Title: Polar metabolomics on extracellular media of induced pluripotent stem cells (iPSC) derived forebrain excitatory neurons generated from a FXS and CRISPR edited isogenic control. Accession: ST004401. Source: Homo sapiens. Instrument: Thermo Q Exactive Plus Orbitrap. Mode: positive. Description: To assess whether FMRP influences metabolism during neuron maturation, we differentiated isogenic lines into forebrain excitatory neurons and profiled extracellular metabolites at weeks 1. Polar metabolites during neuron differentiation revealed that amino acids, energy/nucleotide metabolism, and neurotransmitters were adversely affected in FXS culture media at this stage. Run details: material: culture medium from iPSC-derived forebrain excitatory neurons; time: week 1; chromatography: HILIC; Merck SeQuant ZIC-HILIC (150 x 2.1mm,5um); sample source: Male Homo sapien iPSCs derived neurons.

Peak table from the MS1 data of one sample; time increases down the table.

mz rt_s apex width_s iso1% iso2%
284.197 201 1.1e5 17 - -
196.133 201 9.3e4 49 - -
153.066 201 8.5e4 88 - -
117.066 201 8.2e4 153 - -
259.108 201 7.2e4 17 - -
264.157 201 5.9e4 20 - -
177.088 201 4.5e4 25 - -
176.107 201 3.3e4 13 - -
184.097 203 1.1e5 27 - -
179.120 203 1.1e5 42 - -
252.048 203 5.5e4 30 - -
219.124 203 4.0e4 13 - -
121.051 203 3.7e4 20 - -
230.139 203 3.4e4 19 - -
227.103 204 3.3e4 13 - -
178.131 205 2.0e5 45 - -
321.167 205 1.3e5 29 - -
206.114 205 7.1e4 12 - -
212.106 205 6.4e4 12 - -
136.067 205 5.6e4 30 - -
295.201 205 5.6e4 39 - -
141.051 205 5.5e4 20 - -
132.121 205 4.9e4 94 - -
263.139 205 4.8e4 41 - -
199.108 205 4.6e4 16 - -
149.074 205 4.4e4 19 - -
343.306 205 4.0e4 14 - -
175.090 205 2.9e4 9 - -
250.093 207 3.2e5 65 - -
263.096 207 2.4e5 22 - -
178.114 207 1.8e5 59 - -
119.049 207 1.7e5 61 - -
170.118 207 8.6e4 27 - -
182.190 207 4.9e4 14 - -
195.113 207 4.9e4 36 - -
208.109 207 4.7e4 22 - -
107.049 208 3.8e4 10 - -
139.050 210 3.0e5 7 - -
187.108 210 5.1e4 55 - -
194.104 210 3.6e4 7 - -
246.170 211 5.3e4 32 - -
215.077 211 3.4e4 6 - -
264.099 211 3.3e4 17 - -
180.077 211 2.9e4 12 - -
111.056 213 3.3e5 79 - -
197.103 213 2.3e5 19 - -
372.319 213 1.4e5 159 - -
134.118 213 5.2e4 22 - -
160.062 213 3.4e4 13 - -
238.180 213 3.3e4 9 - -
177.139 214 1.3e5 68 - -
126.055 214 1.3e5 30 - -
149.071 214 1.2e5 22 - -
232.118 214 6.3e4 30 - -
141.139 214 3.9e4 17 - -
118.082 217 8.9e4 23 - -
134.081 217 5.4e4 42 - -
296.051 217 4.5e4 46 - -
87.056 218 2.6e5 19 - -
143.082 218 1.6e5 111 - -
111.075 218 5.9e4 91 - -
92.058 218 5.1e4 56 - -
147.076 218 3.9e4 14 - -
171.138 218 3.9e4 27 - -
150.128 220 1.6e5 79 - -
234.918 220 5.5e4 68 - -
119.093 220 3.2e4 9 - -
93.045 221 2.6e5 20 - -
152.082 221 2.1e5 88 - -
170.099 221 6.7e4 13 - -
206.154 221 4.7e4 45 - -
169.986 221 4.3e4 19 - -
169.142 221 4.2e4 25 - -
163.086 221 3.5e4 9 - -
188.164 223 2.9e5 25 12 -
123.092 223 1.1e5 97 - -
162.103 223 1.0e5 30 - -
246.134 223 6.6e4 59 - -
134.071 224 2.1e5 98 - -
146.060 224 5.9e4 17 - -
158.986 224 5.8e4 85 - -
129.055 224 4.9e4 75 - -
438.379 224 3.1e4 9 - -
102.128 226 2.6e5 146 - -
96.081 226 1.1e5 38 - -
193.097 226 9.7e4 13 - -
106.065 226 7.5e4 30 - -
152.076 226 6.8e4 10 - -
191.085 226 6.4e4 71 - -
226.012 226 6.1e4 41 - -
200.165 226 4.6e4 13 - -
89.108 226 4.5e4 83 - -
168.149 226 3.9e4 16 - -
252.025 226 3.6e4 10 - -
122.037 226 3.5e4 9 - -
196.078 227 2.3e5 17 - -
274.055 227 1.2e5 12 - -
212.033 227 9.9e4 75 - -
207.018 227 6.3e4 77 - -
149.074 227 5.1e4 54 - -
